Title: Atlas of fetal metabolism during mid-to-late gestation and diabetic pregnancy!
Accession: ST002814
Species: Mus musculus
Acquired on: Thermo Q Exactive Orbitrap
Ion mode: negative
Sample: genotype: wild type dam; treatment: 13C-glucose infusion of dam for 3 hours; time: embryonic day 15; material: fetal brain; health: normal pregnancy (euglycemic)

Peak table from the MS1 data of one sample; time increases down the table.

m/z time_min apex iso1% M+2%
344.8224 18.71 8.6e4 - -
580.6924 18.71 7.8e4 - -
482.7341 18.71 5.6e4 - -
642.6924 18.71 5.6e4 - -
72.9610 18.71 5.3e4 - -
504.7805 18.71 4.3e4 - -
602.6738 18.71 4.1e4 - -
582.6904 18.71 3.9e4 - -
298.8753 18.71 3.6e4 - -
500.7455 18.71 3.2e4 - -
444.7788 18.71 3.1e4 - -
620.6456 18.71 2.2e4 - -
180.9509 18.71 1.7e4 - -
116.9253 18.76 2.1e5 - -
161.9561 18.76 1.0e5 - -
244.9309 18.76 7.4e4 - -
161.0032 18.76 6.5e4 - -
72.9852 18.76 5.6e4 - -
203.9072 18.76 5.2e4 - -
158.9488 18.76 5.0e4 - -
116.9649 18.76 4.6e4 - -
618.6477 18.76 4.2e4 - -
163.9354 18.76 3.3e4 - -
114.9788 18.76 3.2e4 - -
718.6032 18.76 3.1e4 - -
224.8825 18.76 2.7e4 - -
818.5586 18.76 2.0e4 - -
116.9534 18.82 2.4e5 - -
116.9730 18.82 2.0e5 - -
238.8968 18.82 1.6e5 - -
520.7543 18.82 1.3e5 - -
134.9687 18.82 1.1e5 - -
422.7966 18.82 1.1e5 - -
160.9253 18.82 9.1e4 - -
160.8937 18.82 9.1e4 - -
285.8532 18.82 8.4e4 - -
202.9169 18.82 7.7e4 - -
658.6667 18.82 7.5e4 - -
596.6662 18.82 7.2e4 - -
198.8296 18.82 6.9e4 - -
198.8939 18.82 6.8e4 - -
159.9640 18.82 6.8e4 - -
160.9426 18.82 5.7e4 - -
154.8628 18.82 5.4e4 - -
392.7831 18.82 5.2e4 - -
154.8926 18.82 5.1e4 - -
236.7642 18.82 5.0e4 - -
198.8964 18.82 4.6e4 - -
598.6648 18.82 4.5e4 - -
622.7085 18.82 3.7e4 - -
182.9092 18.82 3.3e4 - -
97.9635 18.82 3.3e4 - -
303.8252 18.82 3.3e4 - -
340.8289 18.82 3.3e4 - -
138.9233 18.82 3.2e4 - -
758.6216 18.82 3.2e4 - -
95.9594 18.82 2.4e4 - -
341.8194 18.82 2.2e4 - -
94.9547 18.82 2.1e4 - -
550.7224 18.82 2.0e4 - -
354.8275 18.82 2.0e4 - -
697.6217 18.82 2.0e4 - -
160.9755 18.82 2.0e4 - -
177.9302 18.88 2.0e5 - -
458.7546 18.88 2.0e5 - -
414.7647 18.88 2.0e5 - -
242.8942 18.88 1.8e5 - -
141.9722 18.88 1.7e5 - -
376.7701 18.88 1.7e5 - -
496.7101 18.88 1.6e5 - -
183.0296 18.88 1.6e5 - -
240.8566 18.88 1.4e5 - -
382.8428 18.88 1.4e5 - -
72.9846 18.88 1.2e5 - -
360.8611 18.88 1.2e5 - -
232.9043 18.88 1.2e5 - -
194.9481 18.88 1.2e5 - -
430.7383 18.88 1.1e5 - -
512.6835 18.88 1.1e5 - -
400.8145 18.88 1.1e5 - -
538.7263 18.88 1.0e5 - -
222.9229 18.88 9.5e4 - -
72.9747 18.88 8.8e4 - -
476.7263 18.88 8.6e4 - -
174.9229 18.88 8.5e4 - -
636.6846 18.88 8.4e4 - -
498.7084 18.88 8.2e4 - -
498.7729 18.88 7.4e4 - -
150.9580 18.88 6.7e4 - -
460.7528 18.88 6.4e4 - -
179.9095 18.88 5.6e4 - -
376.8090 18.88 5.4e4 - -
266.0100 18.88 5.3e4 - -
432.7363 18.88 5.2e4 - -
340.8125 18.88 5.2e4 - -
522.7524 18.88 5.1e4 - -
284.8847 18.88 4.8e4 - -
100.9632 18.88 4.7e4 - -
400.7886 18.88 4.5e4 - -
634.6211 18.88 4.4e4 - -
138.9843 18.88 4.0e4 - -
220.9722 18.88 3.7e4 - -
158.9103 18.88 3.7e4 - -
182.9800 18.88 3.4e4 - -
577.6871 18.88 3.4e4 - -
118.9908 18.88 3.1e4 - -
280.8491 18.88 3.1e4 - -
220.9221 18.88 3.0e4 - -
179.9282 18.88 2.9e4 - -
141.9533 18.88 2.9e4 - -
578.6850 18.88 2.8e4 - -
138.9900 18.88 2.7e4 - -
219.8812 18.88 2.7e4 - -
566.6967 18.88 2.7e4 - -
380.8215 18.88 2.6e4 - -
720.6663 18.88 2.6e4 - -
500.7708 18.88 2.6e4 - -
240.8626 18.88 2.6e4 - -
627.6652 18.88 2.5e4 - -
722.6654 18.88 2.5e4 - -
72.9726 18.88 2.5e4 - -
95.0036 18.88 2.5e4 - -
269.8795 18.88 2.3e4 - -
498.7402 18.88 2.3e4 - -
220.9275 18.88 2.3e4 - -
245.9768 18.88 2.3e4 - -
118.9703 18.88 2.1e4 - -
118.9220 18.88 2.1e4 - -
240.8949 18.88 1.9e4 - -
820.5568 18.88 1.9e4 - -
682.6472 18.88 1.9e4 - -
158.9360 18.88 1.8e4 - -
536.7282 18.93 1.9e5 - -
474.7283 18.93 1.9e5 - -
172.9159 18.93 1.1e5 - -
72.9751 18.93 9.9e4 - -
558.7102 18.93 9.5e4 29 49
116.9637 18.93 8.6e4 - -
159.0051 18.93 8.3e4 - -
98.9471 18.93 8.3e4 - -
160.9274 18.93 8.3e4 - -
72.9623 18.93 8.2e4 - -
574.6840 18.93 8.0e4 - -
198.9363 18.93 7.6e4 - -
301.8271 18.93 7.2e4 - -
156.9382 18.93 6.9e4 - -
198.8947 18.93 6.3e4 - -
202.9004 18.93 6.0e4 - -
416.7626 18.93 6.0e4 - -
514.6816 18.93 5.5e4 - -
612.6399 18.93 5.4e4 - -
620.7102 18.93 5.3e4 - -
236.8226 18.93 5.2e4 - -
638.6829 18.93 4.8e4 - -
196.9248 18.93 4.8e4 - -
72.9703 18.93 4.7e4 - -
680.6477 18.93 4.2e4 - -
314.8500 18.93 4.2e4 - -
676.6381 18.93 3.9e4 58 58
150.9457 18.93 3.9e4 - -
115.0152 18.93 3.8e4 - -
130.9738 18.93 3.7e4 - -
276.8943 18.93 3.7e4 - -
440.7687 18.93 3.5e4 - -
636.6199 18.93 3.4e4 - -
497.7411 18.93 3.3e4 - -
138.9580 18.93 3.3e4 - -
598.7285 18.93 3.1e4 - -
660.6647 18.93 3.1e4 - -
244.8924 18.93 3.1e4 - -
160.9570 18.93 3.0e4 - -
238.8842 18.93 3.0e4 - -
712.5961 18.93 3.0e4 - -
296.8228 18.93 3.0e4 - -
134.9241 18.93 2.9e4 - -
517.7180 18.93 2.8e4 - -
614.6374 18.93 2.8e4 - -
734.5772 18.93 2.7e4 - -
650.5952 18.93 2.6e4 - -
552.6757 18.93 2.6e4 - -
362.8589 18.93 2.6e4 - -
194.9358 18.93 2.5e4 - -
139.9921 18.93 2.5e4 - -
74.9725 18.93 2.5e4 - -
95.9945 18.93 2.4e4 - -
736.6407 18.93 2.4e4 - -
144.9534 18.93 2.3e4 - -
378.7684 18.93 2.3e4 - -
540.7258 18.93 2.3e4 - -
302.8568 18.93 2.1e4 - -
139.9562 18.93 2.0e4 - -
617.6736 18.93 2.0e4 - -
780.6034 18.93 1.9e4 - -
125.9584 18.93 1.8e4 - -
118.9425 18.93 1.8e4 - -
636.6550 18.93 1.7e4 - -
116.9752 18.99 8.1e4 - -
160.9686 18.99 7.1e4 - -
198.8747 18.99 6.5e4 - -
674.6400 18.99 6.0e4 - -
119.0002 18.99 4.9e4 - -
236.8186 18.99 4.9e4 - -
176.9377 18.99 4.7e4 - -
516.7186 18.99 4.3e4 - -
796.5783 18.99 3.7e4 - -
576.6820 18.99 3.6e4 - -
184.9514 18.99 3.6e4 - -
138.9219 18.99 3.0e4 - -
698.6197 18.99 2.9e4 - -
567.6962 18.99 2.9e4 - -
94.9685 18.99 2.3e4 - -
384.8410 18.99 2.1e4 - -
524.7058 18.99 2.0e4 - -
874.4864 18.99 1.6e4 - -
72.9763 19.05 6.8e4 - -
696.6223 19.05 4.9e4 - -
222.0198 19.05 2.9e4 - -
508.7318 19.05 2.8e4 - -
628.6648 19.05 2.7e4 - -
714.5937 19.05 2.0e4 - -
836.5315 19.05 1.9e4 - -
365.9657 19.05 1.8e4 - -
756.5585 19.05 1.7e4 - -
182.9904 19.11 1.3e5 - -
182.9375 19.11 9.6e4 - -
184.8927 19.11 4.7e4 - -
184.9882 19.11 4.5e4 - -
182.9353 19.17 1.3e5 - -
72.9758 19.17 1.7e4 - -
525.7046 19.17 1.6e4 - -
156.9071 19.22 1.2e4 - -
72.9661 19.28 1.9e4 - -
178.9021 19.28 1.5e4 - -
182.9439 19.34 2.5e4 - -
522.7254 19.34 1.4e4 - -
396.7952 19.40 1.9e4 - -
184.9940 19.40 1.2e4 - -
518.7335 19.40 1.2e4 - -
184.9518 19.51 3.6e4 - -
496.7542 19.51 1.3e4 - -
144.0652 19.51 1.3e4 - -
182.9928 19.57 5.4e4 - -
182.9966 19.57 4.3e4 - -
94.9686 19.57 2.2e4 - -
470.7599 19.57 1.6e4 - -
336.8083 19.57 1.5e4 - -
515.7333 19.57 1.2e4 - -
664.6723 19.57 1.2e4 - -
182.8990 19.63 1.0e5 - -
161.9434 19.63 1.6e4 - -
492.7421 19.63 1.3e4 - -
184.9684 19.68 2.4e4 - -
117.9533 19.68 1.4e4 - -
183.0271 19.74 1.0e5 - -
182.9877 19.74 8.3e4 - -
370.8039 19.74 1.9e4 - -
294.8508 19.74 1.7e4 - -
272.8371 19.74 1.6e4 - -
270.8481 19.74 1.3e4 - -
182.9552 19.80 1.0e5 - -
105.9345 19.80 1.8e4 - -
354.8301 19.80 1.3e4 - -
392.7735 19.80 1.3e4 - -
466.7603 19.80 1.3e4 - -
454.7865 19.80 1.3e4 - -
94.9760 19.80 1.2e4 - -
182.8968 19.85 1.3e5 - -
254.8623 19.85 4.2e4 - -
376.7989 19.85 2.1e4 - -
266.8922 19.85 1.8e4 - -
324.8553 19.85 1.6e4 - -
482.7606 19.85 1.5e4 - -
442.7689 19.85 1.4e4 - -
116.9271 19.91 1.0e5 - -
183.0309 19.91 7.4e4 - -
304.8688 19.91 6.0e4 - -
210.9252 19.91 5.6e4 - -
216.9301 19.91 4.4e4 - -
448.7887 19.91 2.8e4 - -
123.9450 19.91 2.6e4 - -
360.8245 19.91 2.4e4 - -
222.9100 19.91 2.2e4 - -
320.8332 19.91 2.0e4 - -
426.8076 19.91 1.7e4 - -
328.8490 19.91 1.3e4 - -
364.8474 19.91 1.3e4 - -
338.8441 19.91 1.2e4 - -
326.8507 19.97 7.8e4 - -
278.8769 19.97 3.1e4 - -
386.8258 19.97 1.6e4 - -
256.8625 19.97 1.4e4 - -
287.9920 19.97 1.4e4 - -
192.9148 19.97 1.3e4 - -
374.8192 19.97 1.3e4 - -
458.8000 19.97 1.2e4 - -
470.8081 19.97 1.2e4 - -
270.8925 20.03 6.0e4 - -
330.8590 20.03 3.1e4 - -
366.8431 20.03 3.1e4 - -
282.9024 20.03 2.4e4 - -
250.9181 20.03 2.1e4 - -
310.8846 20.03 1.6e4 - -
432.8149 20.03 1.4e4 - -
103.9975 20.03 1.3e4 - -
240.9212 20.03 1.2e4 - -
408.8065 20.03 1.2e4 - -
244.9051 20.09 1.2e5 - -
238.8883 20.09 5.5e4 - -
370.8515 20.09 3.8e4 - -
344.8512 20.09 2.5e4 - -
352.8400 20.09 1.9e4 - -
327.9842 20.09 1.8e4 - -
174.9170 20.09 1.8e4 - -
304.8598 20.09 1.7e4 - -
292.8742 20.09 1.5e4 - -
240.8890 20.09 1.3e4 - -
178.9330 20.09 1.3e4 - -
322.8703 20.09 1.3e4 - -
182.9378 20.15 1.0e5 - -
392.8339 20.15 2.2e4 - -
310.8768 20.21 6.1e4 - -
288.8946 20.21 2.8e4 - -
120.9709 20.27 2.1e5 - -
184.9340 20.27 3.7e4 - -
350.8691 20.27 2.3e4 - -
266.9286 20.32 2.2e4 - -
183.0293 20.38 1.2e5 - -
182.8990 20.38 1.1e5 - -
184.9522 20.38 2.8e4 - -
171.9590 20.38 1.4e4 - -
430.8178 20.38 1.3e4 - -
185.0274 20.44 4.0e4 - -
182.9975 20.56 3.3e4 - -
122.9662 20.62 2.2e5 - -
158.9427 20.62 2.3e4 - -
312.9012 20.62 1.7e4 - -
194.9633 20.62 1.5e4 - -
320.8901 20.62 1.3e4 - -
140.9768 20.67 8.9e4 - -
376.8597 20.67 4.0e4 16 -
166.9561 20.73 8.1e4 - -
184.9515 20.73 3.0e4 - -
160.9635 20.73 2.6e4 - -
296.8817 20.73 1.6e4 - -
256.9153 20.73 1.4e4 - -
410.8344 20.73 1.3e4 - -
178.9745 20.79 2.6e4 - -
182.9452 20.85 2.3e4 - -
260.9231 20.85 1.3e4 - -
75.0073 20.91 2.2e5 3 -
182.9872 20.91 8.4e4 - -
78.9576 20.91 2.0e4 - -
94.9690 20.91 1.9e4 - -
118.9501 20.91 1.6e4 - -
182.9266 20.91 1.4e4 - -
300.9160 20.91 1.3e4 - -
182.8959 20.97 9.6e4 - -
332.8955 20.97 5.1e4 - -
184.9516 20.97 2.9e4 - -
176.9408 20.97 2.4e4 - -
224.9146 20.97 1.8e4 - -
96.9587 20.97 1.2e4 - -
200.9563 21.02 5.3e4 - -
184.9348 21.02 2.8e4 - -
143.9141 21.02 1.2e4 - -
122.9662 21.09 2.2e5 - -
194.9513 21.09 1.2e5 - -
254.9302 21.09 2.1e4 - -
294.9108 21.14 4.3e4 - -
394.8588 21.20 1.5e4 - -
192.9748 21.20 1.3e4 - -
134.9842 21.26 5.8e4 - -
276.9008 21.26 2.3e4 - -
316.8918 21.26 1.4e4 - -
354.8777 21.32 7.1e4 - -
234.9441 21.32 3.2e4 - -
198.9485 21.32 1.8e4 - -
352.8939 21.32 1.3e4 - -
91.0296 21.32 1.2e4 - -
212.9496 21.38 1.7e4 - -
336.8672 21.43 3.5e4 - -
254.9184 21.49 1.7e5 - -
329.9236 21.49 3.3e4 - -
300.9035 21.49 1.4e4 - -
182.9873 21.55 9.0e4 - -
292.9156 21.55 2.0e4 - -
276.9255 21.55 1.9e4 - -
348.8603 21.55 1.4e4 - -
354.9031 21.55 1.2e4 - -
314.8852 21.61 1.1e5 - -
184.8918 21.61 2.9e4 - -
251.9465 21.61 2.7e4 - -
315.8846 21.61 2.3e4 - -
372.9138 21.67 1.2e4 - -
168.9599 21.73 3.4e4 - -
330.9209 21.73 2.1e4 - -
370.8923 21.73 1.4e4 - -
255.9180 21.79 1.8e4 - -
154.9584 21.85 6.9e4 - -
182.8983 21.90 1.1e5 - -
